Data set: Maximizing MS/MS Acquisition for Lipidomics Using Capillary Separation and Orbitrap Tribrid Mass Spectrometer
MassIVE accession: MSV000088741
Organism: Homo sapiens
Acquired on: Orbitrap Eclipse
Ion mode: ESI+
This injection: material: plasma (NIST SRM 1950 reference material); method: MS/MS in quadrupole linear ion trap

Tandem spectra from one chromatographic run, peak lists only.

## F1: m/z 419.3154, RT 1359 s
Top (> 60 %) | 57.0280,71.0500,149.0130,149.9980,171.1221
High (25–60 %) | 84.9630,150.9760,172.1240,365.2581
Mid (5–25 %) | 67.0270,72.0980,81.0940,83.0950,86.0201,95.1210,97.0881,111.0380,113.0540,120.8811,123.0090,125.0590,163.1911,165.1410,168.9661,179.1880,191.0740,193.0561,207.2161,270.9651,272.8470,347.8221,361.1320,375.0420,385.4280,403.3420,403.8441

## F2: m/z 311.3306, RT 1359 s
Top (> 60 %) | 221.0630,238.9990
High (25–60 %) | 56.9461,225.0190
Mid (5–25 %) | 54.9640,68.9711,71.0640,73.0141,81.0731,85.1060,90.9641,101.0791,111.0670,123.0361,227.0220
Low (≤ 5 %) | 58.9730,93.1140,109.0271,121.0560,135.0300,143.0600,149.1580,151.1060,153.0010,209.2440,223.0300,238.0650,250.9301,255.1790,283.0840,293.3110

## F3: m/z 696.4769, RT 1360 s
Top (> 60 %) | 262.2710,567.3810,623.4811
High (25–60 %) | 511.3230
Mid (5–25 %) | 119.1010,137.0801,193.1511,250.2671,272.1071,280.2310,504.5450,516.4910,518.5860,534.4401,679.4310,679.7440
Low (≤ 5 %) | 83.0270,95.1311,121.0980,134.9461,184.1460,261.8761,264.1411,347.1561,361.2470,403.2671,411.2861,455.2431,510.9420,512.0310,513.5560,516.9230,549.1480,566.9641,568.0660

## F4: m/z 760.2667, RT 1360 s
Top (> 60 %) | 184.0161
High (25–60 %) | 239.2410
Mid (5–25 %) | 185.0040,282.3130,299.0430,301.0820
Low (≤ 5 %) | 73.0081,83.0390,95.0260,125.0490,149.0621,221.0921,239.7700,300.1400,358.9960,360.0290,361.1040

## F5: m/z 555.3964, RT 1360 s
Top (> 60 %) | 499.3850
High (25–60 %) | 443.3040
Low (≤ 5 %) | 154.9020,363.0891,387.2321,498.9510

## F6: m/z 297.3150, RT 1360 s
Top (> 60 %) | 54.9321,57.0260,227.1030,297.3150
High (25–60 %) | 69.0110,71.0201,72.9030,81.0361,83.0800,91.0470,97.0810,133.1170,225.0180,283.0360
Mid (5–25 %) | 67.0290,74.9400,85.0960,93.0400,95.0671,107.0910,109.0920,111.0821,121.1040,123.1190,135.0980,139.1070,149.0950,199.2120,223.0970,225.9980,229.0311,237.1851,241.1140,255.2601,279.2731,281.0050

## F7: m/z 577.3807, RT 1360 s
Top (> 60 %) | 465.3600
High (25–60 %) | 521.2321
Mid (5–25 %) | 95.0050,119.0761,184.0380,408.9520,409.3030,559.4320
Low (≤ 5 %) | 68.9640,81.0921,83.0040,97.0730,104.0841,109.0941,111.0480,121.0200,123.0830,135.1051,149.1571,239.0650,264.2790,279.1540,299.2470,355.0970,522.0580,541.3781

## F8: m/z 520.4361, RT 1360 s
Top (> 60 %) | 184.0990
Mid (5–25 %) | 74.0000,383.3740,429.4051,502.4131
Low (≤ 5 %) | 60.0321,86.0110,125.0010,158.8970,165.1470,258.0121,264.2150,337.3060

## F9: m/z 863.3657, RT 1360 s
Top (> 60 %) | 74.0841,86.8930,184.1530,807.5570
High (25–60 %) | 84.0570,86.0620,134.8920,222.0411,264.2951,295.1020,313.2021,339.1740,425.1990,489.7960,505.2230,522.4631,540.5300,601.5700,602.7661,664.3930,695.2280,723.5490,751.2980,772.2300,776.5990,803.4820,804.1160,807.1801
Mid (5–25 %) | 238.0810,316.7540,487.1220,493.1810,503.1031,533.8070,638.8910,751.6220

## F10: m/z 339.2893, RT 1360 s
Top (> 60 %) | 56.9281,68.9520,83.0650,97.1261,283.2200
High (25–60 %) | 54.9270,71.0791,81.0361,85.0530,95.0581,109.0180,111.1411,135.1101,304.2360,322.2990
Mid (5–25 %) | 58.0580,67.0630,84.0650,86.0340,93.0650,96.0940,98.0730,99.9450,101.0190,110.1340,112.0560,114.0390,121.0510,123.0960,125.1210,136.0611,149.0280,150.0280,163.0891,177.1480,321.2140

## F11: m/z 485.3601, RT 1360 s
Top (> 60 %) | 429.2990
Mid (5–25 %) | 154.0421,202.1160,373.1690
Low (≤ 5 %) | 54.9651,69.9751,102.1321,109.1081,124.0651,133.0221,141.9870,284.2790,337.0150,385.2440,413.9431,425.2760,467.0251,467.5051

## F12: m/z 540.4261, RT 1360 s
Top (> 60 %) | 429.2621,485.3240
Mid (5–25 %) | 341.3061,373.2100
Low (≤ 5 %) | 123.0571,340.4041

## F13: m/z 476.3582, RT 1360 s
Top (> 60 %) | 221.1470,225.0340,239.0621,295.0520,299.0530,369.1031
High (25–60 %) | 149.0490,167.0840,381.2701
Mid (5–25 %) | 73.0650,90.9571,117.0670,223.1350,226.9921,280.9390,281.2930,313.0610,339.2751,355.0130,364.1610,420.2031
Low (≤ 5 %) | 86.0211,158.9521,199.2030,237.9911,239.7531,284.9001,298.2220,308.2210,363.1960,387.0441

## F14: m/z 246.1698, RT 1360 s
Top (> 60 %) | 69.0401,115.0920
High (25–60 %) | 162.0060
Mid (5–25 %) | 54.9790,73.0040,83.0400,96.9640,101.0630,111.0420,113.9520,131.9520,134.0720,159.9651,163.8550,169.2140,175.9740,216.0060,218.0230,228.1510,235.9091
Low (≤ 5 %) | 57.0410,58.0260,80.9890,86.9920,105.1250,112.0291,128.8470,137.9550,144.0711,144.9331,145.9290,150.9470,160.9941,171.9250,190.1740,229.1541

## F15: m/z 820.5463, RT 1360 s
Top (> 60 %) | 183.9800,637.5530,761.4860
High (25–60 %) | 142.1290,696.5151
Mid (5–25 %) | 86.1230,95.0220,146.8500,283.2390,311.2370,314.2740,355.3530,368.2610,377.2930,511.0090,511.3690,521.2770,522.4271,623.4241,696.1130,696.8160,761.1381
Low (≤ 5 %) | 80.9790,88.0190,184.8400,268.2900,417.1821,501.5620,521.7590,567.2540,619.4760,638.0671,697.3090,697.6420,762.3110,762.9041

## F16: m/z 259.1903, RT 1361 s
Top (> 60 %) | 54.9420,83.0321,99.1301,110.9760,123.0810,129.0311,175.1000
High (25–60 %) | 57.0240,68.9310,81.0070,95.0380,96.9110,100.9501,104.9410,106.9390,109.0791,142.0290,149.1240,157.1361,161.0660,185.0341,213.1290,217.1690,241.1870
Mid (5–25 %) | 90.9900,119.0240,133.1460,137.0080,143.0911,147.1610,187.2170,201.0311,203.1300,216.8500,231.1161,240.8720

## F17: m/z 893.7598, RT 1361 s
Top (> 60 %) | 429.4180,447.3300
High (25–60 %) | 165.0740,184.0400,623.2540
Mid (5–25 %) | 90.9450,124.9950,137.0060,163.2140,179.2010,186.9601,269.1430,313.6720,386.2240,387.8320,427.0271,429.0780,445.2440,498.1930,510.8410,518.5680,534.2490,535.2690,540.5550,546.5760,549.2261,555.4370,607.6310,663.8030,734.8590,749.5201,761.5910,801.9070,820.0600,834.4540,861.2090

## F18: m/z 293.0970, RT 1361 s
Top (> 60 %) | 101.0230,123.0391
High (25–60 %) | 148.9931
Mid (5–25 %) | 54.9041,59.0020,68.9950,71.0520,81.0860,95.1030,97.0671,107.1270,111.0920,120.9550,161.0720,163.1211,197.0150,219.1581,237.1750,275.1980
Low (≤ 5 %) | 82.9180,93.0180,102.1251,112.9811,124.9601,135.0550,139.0081,151.1140,152.8720,169.1421,195.1541,205.0730,208.9461,229.1121,233.1120,257.2591,265.1040

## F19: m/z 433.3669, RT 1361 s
Top (> 60 %) | 71.0790,119.0010,167.0571
High (25–60 %) | 57.0041,85.0001,97.0881,120.0620,149.0080,150.9600
Mid (5–25 %) | 68.9780,81.0640,95.0850,109.1390,111.0610,123.1311,125.0870,135.0460,136.0950,137.1270,141.1320,155.0880,165.0320,167.9670,177.1101,191.1470,204.9480,321.1520,377.1530,398.3240,405.3440,415.2080
Low (≤ 5 %) | 55.0090,146.9170,202.0291,265.0930,373.0260

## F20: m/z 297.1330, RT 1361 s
Top (> 60 %) | 227.0981
High (25–60 %) | 54.9410,56.9661,69.0420,81.0051,97.0721,225.0770
Mid (5–25 %) | 67.0031,72.9250,75.0441,79.0611,83.0020,85.0590,87.0650,93.0870,95.0721,107.0620,109.0990,111.0950,121.0170,123.0500,133.0070,139.1510,148.9621,151.0170,169.1261,180.9780,199.1760,226.1020,228.8310,231.2271,237.1891,267.0120,279.2590,281.0591,282.9920

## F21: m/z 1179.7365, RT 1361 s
Top (> 60 %) | 264.2730
High (25–60 %) | 262.2430,546.5471
Mid (5–25 %) | 252.2941,263.9731,280.2340,415.2910,500.3161,530.7600,708.7680,828.3741
Low (≤ 5 %) | 119.0190,196.2291,250.2991,274.0620,280.7430,368.4360,453.3470,497.1790,528.4470,528.7500,580.4261,633.3850,649.3180,673.4760,709.8620,716.5330,767.7551,808.7470,862.1280,863.6910,870.4190,871.5470,887.3440,1161.5660,1179.7380

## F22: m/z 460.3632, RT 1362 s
Top (> 60 %) | 195.0130
High (25–60 %) | 159.0180,384.3570
Mid (5–25 %) | 148.9700,150.9910,160.0050,166.9650,168.9111,224.9760,226.9880,239.1020,241.0480,299.2860,301.0910,383.2150,405.2601,443.3280
Low (≤ 5 %) | 70.9010,81.0090,83.0510,91.0540,93.1120,96.8880,122.8621,137.1060,139.0060,149.9320,186.9180,191.2280,221.0600,229.1750,295.0401,297.2210,349.1471,425.1150,433.2411

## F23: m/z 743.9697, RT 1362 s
Top (> 60 %) | 184.1160,497.7721,539.9810
High (25–60 %) | 286.2000,413.7900,455.6850,512.7420,620.8951,621.9190
Mid (5–25 %) | 96.9801,185.0410,241.1260,355.1210,356.3400,370.9380,400.9690,412.9100,414.7751,428.7101,429.9160,454.9380,469.5600,470.8060,484.7590,490.1781,498.1471,511.9160,512.3010,513.1080,525.9440,538.9290,544.4750,550.9001,621.4760,685.2090,702.9210

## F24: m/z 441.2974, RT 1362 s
Top (> 60 %) | 99.0960
High (25–60 %) | 58.9470,100.0311,102.0200,109.0560,123.0420,202.2090,215.9240,285.2170,353.1981,382.4120,392.2760
Mid (5–25 %) | 56.9870,68.9940,80.9830,95.0621,102.9870,111.0610,117.0560,120.9961,125.0810,127.1130,135.1500,143.0920,144.9450,152.8770,158.9041,181.0941,183.9860,284.7451,313.1920,335.2241,386.2540,389.3540,407.3230,424.2731

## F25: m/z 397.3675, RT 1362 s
Top (> 60 %) | 57.0640,70.9591,85.0660,95.0860
High (25–60 %) | 67.0510,69.0120,81.0311,83.0561,97.0850,119.0700,122.9510,175.1590,341.2530,356.0080,369.9490,379.2960
Mid (5–25 %) | 105.0990,113.0860,117.1190,120.9290,137.1331,142.0040,145.0340,149.0731,158.9711,160.9620,165.2001,173.0311,177.1780,197.0080,201.1530,227.0150,257.0520,267.0171,271.2180,285.1821

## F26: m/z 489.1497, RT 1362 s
Top (> 60 %) | 105.0110,377.2760,433.2240
High (25–60 %) | 123.0820,411.0650
Mid (5–25 %) | 72.9551,73.9660,95.0580,109.0010,111.0880,119.1461,119.8790,121.0101,133.0520,135.0810,137.0940,159.0441,167.0190,209.0460,215.9980,283.2701,292.9150,321.0970,327.2581,400.7000,401.0240,412.4520,419.0051,443.2650,471.3690
Low (≤ 5 %) | 136.0400,148.9570,166.1921,205.1400,215.0030,362.9620

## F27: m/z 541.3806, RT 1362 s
Top (> 60 %) | 429.3080,485.3231
Mid (5–25 %) | 341.3451,373.1980
Low (≤ 5 %) | 123.1080,340.3080

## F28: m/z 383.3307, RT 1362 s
Top (> 60 %) | 356.8010
High (25–60 %) | 58.9281,66.9520,68.9620,71.0361,80.9451,83.0340,85.0820,95.0650,97.0291,109.1230,111.1360,247.2011,248.2050,338.3110,366.4170
Mid (5–25 %) | 54.9180,57.9470,81.9700,99.0720,102.0820,110.0670,112.9801,117.1181,121.0740,123.0771,125.0950,130.9451,149.1130,162.9801,164.1740,192.1480,197.0510,202.0960,328.1861,349.2811

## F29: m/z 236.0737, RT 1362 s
Top (> 60 %) | 140.9711,219.0441
High (25–60 %) | 56.9771,95.0311,180.1100
Mid (5–25 %) | 55.9511,57.9880,76.9500,102.1271,104.0710,104.9560,133.0980,135.0170,171.0860,179.1240,218.1970
Low (≤ 5 %) | 74.0751,87.0750,107.1381,109.0890,113.0090,133.9970,137.1221,158.9170,162.1240,190.1331,194.0200

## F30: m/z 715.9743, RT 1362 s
Top (> 60 %) | 384.7510,426.8130,468.8640,511.0190,578.9351
High (25–60 %) | 356.7770,441.6711,514.9041,542.8110,606.0751
Mid (5–25 %) | 371.8951,382.8310,398.7760,399.8460,400.9780,425.6911,430.8530,439.9060,467.9440,473.0270,484.0300,484.8830,494.7501,495.8520,510.4130,514.4910,515.9141,526.9510,536.9030,537.8901,547.9641,564.0000,564.3730,564.8410,579.5471,591.8810

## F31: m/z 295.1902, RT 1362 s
Top (> 60 %) | 225.0600
Mid (5–25 %) | 57.0741,73.0151,90.9871,221.0860,227.0290
Low (≤ 5 %) | 69.0111,81.0900,85.0090,95.0861,97.0870,109.0460,123.0231,133.1180,137.0450,160.9731,175.1020,179.0940,193.0231,239.0161,249.2301,277.1280

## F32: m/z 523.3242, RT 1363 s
Top (> 60 %) | 184.1301
High (25–60 %) | 104.1101,185.0380,368.3710,505.4520
Mid (5–25 %) | 105.0301,311.1430,463.3730,467.3281
Low (≤ 5 %) | 58.0070,80.9950,82.9960,85.0830,86.1011,95.0960,97.0670,102.0770,109.0151,123.1250,137.0241,167.0390,179.1441,186.1080,217.2201,257.2460,284.2990,339.2500,355.0520,403.1651,409.0851,430.2440,487.2880

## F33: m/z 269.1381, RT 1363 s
Top (> 60 %) | 56.9920,71.0950,98.9601,100.0780
High (25–60 %) | 54.9500,69.0480,85.0720,158.0931,228.0250
Mid (5–25 %) | 58.0190,81.1050,83.0100,88.0140,95.0190,96.9721,104.9910,107.1150,109.0400,121.0281,122.9170,126.0560,140.9990,142.1531,150.0091,153.9340,159.0511,164.1140,169.8440,182.0021,186.1380,191.0200,195.0640,196.0780,209.9290,242.2000,252.2280

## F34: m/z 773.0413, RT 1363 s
Top (> 60 %) | 239.1281,489.9170,491.2160,533.8370
High (25–60 %) | 70.8930,83.0050,221.0850,225.0640,269.2320,294.9200,295.3340,423.6930,465.8370,490.3480,490.7400,507.8990,534.9240,539.9400,729.2751
Mid (5–25 %) | 74.0020,97.1031,111.1370,140.1061,166.9960,184.1951,226.0610,240.2251,268.2290,294.1891,300.0910,385.0610,397.4830,489.5591,535.4031,561.9160,575.8440

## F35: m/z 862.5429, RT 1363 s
Top (> 60 %) | 314.3660,602.5430
High (25–60 %) | 184.1630,313.2401,315.2440,600.5161,601.6830,862.5370
Mid (5–25 %) | 82.0380,82.8790,91.9450,109.0170,119.0610,121.0850,133.1080,135.1661,146.9501,185.1091,204.2360,263.2200,265.1930,268.1611,269.1391,270.1711,288.1981,316.2771,362.3270,502.4951,518.6000,520.5301,526.1611,599.4590,639.7390,750.2620,803.6570,844.3351

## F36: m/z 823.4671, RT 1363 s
Top (> 60 %) | 305.9880
High (25–60 %) | 184.0560
Mid (5–25 %) | 185.0611,206.1060,538.4741,640.6570,646.5001
Low (≤ 5 %) | 71.0430,86.1110,128.1650,146.9210,267.2391,290.2041,426.3220,522.3880,640.9780,705.5340,721.6400,764.7101

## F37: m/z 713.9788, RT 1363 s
Top (> 60 %) | 382.7090,424.8580,508.8770
High (25–60 %) | 354.7240,439.8321,466.6500,467.0410,512.7350,541.0610,562.8810,576.9780,604.0500
Mid (5–25 %) | 240.1790,286.2310,322.2220,355.1550,383.2710,396.7810,397.8530,398.2370,398.9111,423.7740,467.5140,471.3771,481.7840,482.8011,493.5650,493.8960,509.4781,513.1931,514.0590,534.8840,540.7460,550.1180,561.8990,590.0040

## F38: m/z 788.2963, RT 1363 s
Top (> 60 %) | 267.2170
High (25–60 %) | 184.0670,310.2350
Low (≤ 5 %) | 70.9350,81.0600,83.0891,86.0500,95.0891,97.0860,266.3000,292.3470,504.0800,770.3300

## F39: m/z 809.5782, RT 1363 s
Top (> 60 %) | 184.0681
High (25–60 %) | 185.0381,549.5281
Mid (5–25 %) | 86.1190,186.1071,626.6180
Low (≤ 5 %) | 81.0921,95.0470,541.2900,665.5880,724.4161

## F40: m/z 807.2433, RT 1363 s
Top (> 60 %) | 184.0121
Mid (5–25 %) | 185.0200,230.1900
Low (≤ 5 %) | 86.0471,125.0090,790.3080
